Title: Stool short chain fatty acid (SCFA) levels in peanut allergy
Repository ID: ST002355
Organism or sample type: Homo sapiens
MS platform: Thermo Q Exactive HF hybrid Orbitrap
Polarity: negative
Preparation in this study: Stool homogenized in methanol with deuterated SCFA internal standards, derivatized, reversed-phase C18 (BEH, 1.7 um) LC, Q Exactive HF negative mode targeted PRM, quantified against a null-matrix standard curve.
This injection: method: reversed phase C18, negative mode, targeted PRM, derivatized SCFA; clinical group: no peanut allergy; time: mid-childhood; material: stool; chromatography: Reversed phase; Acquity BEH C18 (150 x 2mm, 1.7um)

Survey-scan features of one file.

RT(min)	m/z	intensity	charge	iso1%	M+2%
6.36	189.053	6.5e3	-	-	-
6.36	228.994	5.1e3	-	-	-
6.36	337.116	7.5e3	-	-	-
6.37	237.956	5.2e3	-	-	-
6.37	174.997	2.3e4	-	-	-
6.37	235.991	1.5e4	-	-	-
6.37	181.016	1.1e4	-	-	-
6.37	207.984	6.7e3	-	-	-
6.37	243.011	6.2e3	-	-	-
6.37	284.932	4.8e3	-	-	-
6.37	323.910	4.8e3	-	-	-
6.37	266.079	1.7e4	-	-	-
6.37	222.906	5.7e3	-	-	-
6.37	363.877	5.2e3	-	-	-
6.37	167.071	4.9e3	-	-	-
6.38	325.907	5.2e3	-	-	-
6.38	482.813	4.9e3	-	-	-
6.38	259.920	7.4e3	-	-	-
6.38	438.875	7.0e3	-	-	-
6.38	310.858	5.0e3	-	-	-
6.38	320.865	4.7e3	-	-	-
6.39	343.868	1.4e4	-	-	-
6.39	323.939	6.2e3	-	-	-
6.39	196.944	5.6e3	-	-	-
6.39	200.919	5.2e3	-	-	-
6.39	220.036	4.9e3	-	-	-
6.39	435.895	4.8e3	-	-	-
6.39	168.905	7.2e3	-	-	-
6.39	214.948	6.3e3	-	-	-
6.40	395.909	1.5e4	-	-	-
6.40	199.899	1.1e4	-	-	-
6.40	180.813	1.0e4	-	-	-
6.40	365.890	8.1e3	-	-	-
6.40	396.882	6.8e3	-	-	-
6.40	369.922	5.9e3	-	-	-
6.40	220.913	4.8e3	-	-	-
6.40	199.002	8.1e3	-	-	-
6.40	411.855	6.6e3	-	-	-
6.40	158.014	5.3e3	-	-	-
6.40	232.987	4.9e3	-	-	-
6.40	266.910	4.7e3	-	-	-
6.41	199.097	7.2e3	-	-	-
6.41	392.870	5.7e3	-	-	-
6.41	234.762	5.5e3	-	-	-
6.41	327.860	4.7e3	-	-	-
6.41	433.837	6.8e3	-	-	-
6.41	215.010	2.8e4	-	-	-
6.41	469.914	6.1e3	-	-	-
6.41	226.911	5.0e3	-	-	-
6.42	483.855	5.5e3	-	-	-
6.42	254.942	7.2e3	-	-	-
6.42	300.920	5.7e3	-	-	-
6.42	298.888	4.7e3	-	-	-
6.43	246.886	7.6e3	-	-	-
6.44	166.013	5.3e3	-	-	-
6.44	265.851	1.1e4	-	-	-
6.44	180.989	4.8e3	-	-	-
6.44	492.806	6.4e3	-	-	-
6.44	270.949	5.4e3	-	-	-
6.46	365.890	1.0e4	-	-	-
6.46	331.047	5.0e3	-	-	-
6.46	226.900	4.8e3	-	-	-
6.46	288.915	5.5e3	-	-	-
6.47	215.010	2.7e4	-	-	-
6.47	261.893	7.8e3	-	-	-
6.48	327.059	1.5e4	-	-	-
6.48	171.019	8.6e3	-	-	-
6.48	332.051	6.6e3	-	-	-
6.48	226.901	5.0e3	-	-	-
6.48	174.997	2.4e4	-	-	-
6.48	235.990	1.4e4	-	-	-
6.48	181.016	1.1e4	-	-	-
6.48	207.984	7.0e3	-	-	-
6.48	380.057	6.0e3	-	-	-
6.48	300.933	4.8e3	-	-	-
6.49	178.994	6.7e3	-	-	-
6.49	220.073	5.9e3	-	-	-
6.49	219.863	4.9e3	-	-	-
6.49	249.905	8.0e3	-	-	-
6.49	168.905	6.4e3	-	-	-
6.49	230.900	5.6e3	-	-	-
6.49	361.962	5.0e3	-	-	-
6.50	199.899	1.1e4	-	-	-
6.50	231.956	5.4e3	-	-	-
6.50	165.930	4.9e3	-	-	-
6.50	166.013	4.7e3	-	-	-
6.50	168.002	1.3e4	-	-	-
6.50	177.952	5.4e3	-	-	-
6.50	284.932	5.0e3	-	-	-
6.50	188.949	4.7e3	-	-	-
6.50	339.911	8.5e3	-	-	-
6.50	323.910	6.7e3	-	-	-
6.51	252.099	5.9e3	-	-	-
6.51	232.987	4.8e3	-	-	-
6.51	243.030	2.8e4	1	18	-
6.51	423.844	5.3e3	-	-	-
6.51	162.982	5.2e3	-	-	-
6.52	174.914	2.4e4	-	-	-
6.52	187.888	5.7e3	-	-	-
6.52	483.855	4.7e3	-	-	-
